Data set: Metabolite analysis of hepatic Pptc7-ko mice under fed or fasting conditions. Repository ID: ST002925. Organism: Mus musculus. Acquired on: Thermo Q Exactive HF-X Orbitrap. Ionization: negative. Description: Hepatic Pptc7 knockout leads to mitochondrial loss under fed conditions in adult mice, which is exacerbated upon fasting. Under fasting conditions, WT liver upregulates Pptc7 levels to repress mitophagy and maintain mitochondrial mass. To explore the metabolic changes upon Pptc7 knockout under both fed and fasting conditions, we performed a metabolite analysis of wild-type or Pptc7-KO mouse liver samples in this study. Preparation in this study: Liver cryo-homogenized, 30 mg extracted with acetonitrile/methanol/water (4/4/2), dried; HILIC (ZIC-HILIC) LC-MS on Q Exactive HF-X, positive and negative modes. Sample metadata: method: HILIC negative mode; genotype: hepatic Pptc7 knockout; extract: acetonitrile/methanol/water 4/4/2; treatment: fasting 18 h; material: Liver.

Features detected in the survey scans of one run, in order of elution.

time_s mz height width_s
479 258.055 9.9e5 3
479 174.076 9.1e5 3
479 190.071 8.3e5 3
479 183.927 7.9e5 3
480 192.958 2.3e6 9
480 121.943 1.6e6 6
480 215.032 1.3e6 4
480 158.846 1.3e6 5
480 261.055 8.4e5 3
480 268.801 7.3e5 3
480 266.804 6.1e5 3
480 233.030 6.1e5 40
480 179.955 6.0e5 5
480 415.197 5.5e5 2
480 554.302 2.4e6 3
480 619.289 1.8e6 3
480 504.309 1.6e6 3
480 150.886 6.7e5 7
480 152.883 5.6e5 7
482 96.921 2.1e6 6
482 108.901 1.6e6 4
482 144.869 1.5e6 6
482 530.302 3.1e6 5
482 146.866 1.5e6 5
482 168.913 1.3e6 7
482 110.898 1.0e6 6
482 144.066 8.9e5 5
482 170.910 8.2e5 7
482 327.233 8.0e5 7
482 154.933 6.1e5 7
483 130.888 3.8e6 7
483 128.891 3.4e6 7
483 171.077 8.6e5 5
483 297.243 7.4e5 4
483 602.302 6.4e5 3
483 142.050 5.1e6 4
483 117.018 2.4e6 4
483 94.989 2.3e6 5
483 145.061 2.1e6 4
483 108.901 1.5e6 3
483 116.034 9.4e5 6
483 96.987 9.1e5 4
483 152.936 8.2e5 7
483 131.034 7.6e5 5
483 187.097 6.1e5 4
484 158.909 3.5e6 7
484 286.912 3.4e6 5
484 232.924 3.0e6 5
484 112.921 1.7e6 5
484 288.909 1.3e6 5
484 578.302 1.1e6 3
484 211.930 1.0e6 9
484 602.346 8.2e5 4
484 139.896 7.4e5 5
484 212.928 7.3e5 6
484 160.907 7.2e5 5
484 75.008 7.0e5 23
484 528.309 6.8e5 3
484 114.920 6.4e5 5
484 145.050 6.2e5 5
484 138.859 5.7e5 6
484 178.977 5.6e5 8
484 194.905 5.5e5 9
484 136.862 4.2e6 6
484 599.320 1.6e6 3
484 176.980 1.2e6 8
485 119.946 4.9e6 11
485 135.894 4.0e6 3
485 558.334 3.7e6 3
485 145.013 2.7e6 3
485 132.953 2.6e6 6
485 118.968 2.6e6 9
485 191.019 2.4e6 3
485 146.081 2.2e6 2
485 132.899 2.0e6 3
485 121.943 1.8e6 4
485 256.059 1.6e6 2
485 258.055 1.5e6 2
485 137.891 1.5e6 3
485 134.046 1.4e6 33
485 189.861 1.3e6 2
485 556.318 9.7e5 3
485 240.098 9.6e5 3
485 137.986 8.9e5 3
485 166.017 8.9e5 9
485 115.039 8.8e5 14
485 194.955 8.4e5 8
485 115.003 7.1e5 6
485 151.025 6.2e5 5
485 147.029 6.0e5 5
486 71.013 4.8e6 3
486 226.012 4.7e6 5
486 84.950 4.3e6 3
486 153.868 4.0e6 3
486 508.340 3.3e6 3
486 155.865 2.6e6 3
486 135.970 2.5e6 35
486 256.077 2.2e6 2
486 228.009 1.7e6 4
486 88.039 1.6e6 3
